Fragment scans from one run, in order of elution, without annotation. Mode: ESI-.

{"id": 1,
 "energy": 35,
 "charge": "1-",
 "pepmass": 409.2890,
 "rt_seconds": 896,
 "mz": [320.723, 361.255, 188.050, 341.128, 240.966, 212.024],
 "y": [100, 97, 91, 85, 84, 76]}

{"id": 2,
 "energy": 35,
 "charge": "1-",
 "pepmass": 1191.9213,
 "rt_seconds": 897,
 "mz": [1055.866, 1013.818, 459.196, 661.252, 839.683, 410.041, 301.700, 471.793, 904.957, 116.872],
 "y": [100, 90, 12, 12, 12, 12, 11, 11, 11, 8]}

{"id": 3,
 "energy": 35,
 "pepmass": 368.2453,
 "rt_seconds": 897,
 "mz": [224.076, 324.092, 296.097, 108.905, 178.877],
 "y": [100, 92, 66, 37, 37]}

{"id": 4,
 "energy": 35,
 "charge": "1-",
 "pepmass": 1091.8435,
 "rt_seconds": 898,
 "mz": [377.276, 566.204, 527.793, 625.530, 332.209],
 "y": [100, 100, 92, 84, 81]}

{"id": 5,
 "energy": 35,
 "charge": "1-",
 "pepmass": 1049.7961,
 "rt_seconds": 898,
 "mz": [569.772, 965.622, 307.252, 245.914, 263.187, 151.199, 337.173, 238.160, 330.807, 149.910],
 "y": [100, 80, 79, 72, 70, 66, 63, 63, 61, 61]}

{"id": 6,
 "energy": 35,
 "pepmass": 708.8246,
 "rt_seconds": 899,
 "mz": [368.890, 164.927, 174.956, 232.915, 681.560, 580.633, 396.481, 248.302, 436.874, 284.790],
 "y": [100, 90, 89, 71, 59, 50, 50, 50, 49, 47]}

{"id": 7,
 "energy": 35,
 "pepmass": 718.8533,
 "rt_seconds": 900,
 "mz": [174.956, 242.944, 378.919, 436.714, 552.039, 200.044, 167.063, 605.119, 539.736, 131.142],
 "y": [100, 40, 32, 24, 23, 23, 22, 22, 20, 19]}

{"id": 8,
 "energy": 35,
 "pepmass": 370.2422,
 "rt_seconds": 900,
 "mz": [112.985, 68.995, 326.088, 366.866, 252.110, 194.223, 325.786, 165.912, 88.012, 162.043],
 "y": [100, 72, 67, 65, 58, 55, 53, 53, 53, 53]}

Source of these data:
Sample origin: Homo sapiens
Acquired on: Obitrap ID-X Tribrid
Material: tibial bone
Decomposition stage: Skeletonised
Method: HILIC, negative ESI, metabolomics
Time: 790 days post-mortem
Clinical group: deceased body donor
Dataset: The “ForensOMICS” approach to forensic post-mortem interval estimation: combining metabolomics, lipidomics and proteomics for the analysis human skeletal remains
